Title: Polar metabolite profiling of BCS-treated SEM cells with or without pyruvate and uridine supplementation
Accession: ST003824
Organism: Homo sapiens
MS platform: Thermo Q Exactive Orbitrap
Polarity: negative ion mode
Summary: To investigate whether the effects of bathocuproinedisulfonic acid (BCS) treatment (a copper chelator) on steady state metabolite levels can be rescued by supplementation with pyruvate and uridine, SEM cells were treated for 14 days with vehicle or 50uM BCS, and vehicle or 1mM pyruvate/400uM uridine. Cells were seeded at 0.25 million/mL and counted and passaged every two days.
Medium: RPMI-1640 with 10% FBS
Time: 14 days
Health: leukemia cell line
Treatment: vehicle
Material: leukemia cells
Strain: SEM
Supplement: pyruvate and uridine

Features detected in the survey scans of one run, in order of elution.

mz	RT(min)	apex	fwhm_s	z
138.002	7.30	1.3e6	27	1
426.937	7.30	1.0e6	3	-
241.020	7.30	8.9e5	6	-
150.002	7.30	8.9e5	7	-
197.031	7.30	7.9e5	7	-
276.988	7.30	7.1e5	3	-
193.008	7.30	6.7e5	6	-
200.018	7.30	6.2e5	6	-
261.980	7.30	6.0e5	6	-
416.946	7.30	5.6e5	4	-
106.996	7.30	4.1e5	6	-
71.014	7.30	3.7e5	45	-
187.098	7.30	3.4e5	25	-
123.015	7.30	3.2e5	7	-
427.054	7.30	2.9e5	3	-
406.993	7.30	2.7e5	6	-
330.047	7.30	2.6e5	6	-
197.977	7.30	2.5e5	7	-
108.004	7.30	2.3e5	18	-
296.476	7.30	2.2e5	4	-
407.028	7.30	2.0e5	3	-
298.003	7.30	1.8e5	7	-
217.016	7.30	1.8e5	12	-
304.067	7.30	1.7e5	9	-
144.030	7.30	1.6e5	16	-
219.015	7.30	1.6e5	10	-
198.986	7.30	1.5e5	25	-
88.988	7.30	1.5e5	54	-
157.051	7.30	1.2e5	24	-
240.013	7.30	1.1e5	7	-
335.043	7.30	1.1e5	13	-
336.987	7.30	9.9e4	6	-
307.970	7.30	9.8e4	4	-
293.014	7.30	9.3e4	7	-
152.035	7.30	9.1e4	6	-
362.042	7.30	8.0e4	9	-
248.078	7.30	7.9e4	4	-
372.025	7.30	7.8e4	7	-
297.153	7.30	7.7e4	9	-
183.012	7.30	6.6e4	12	-
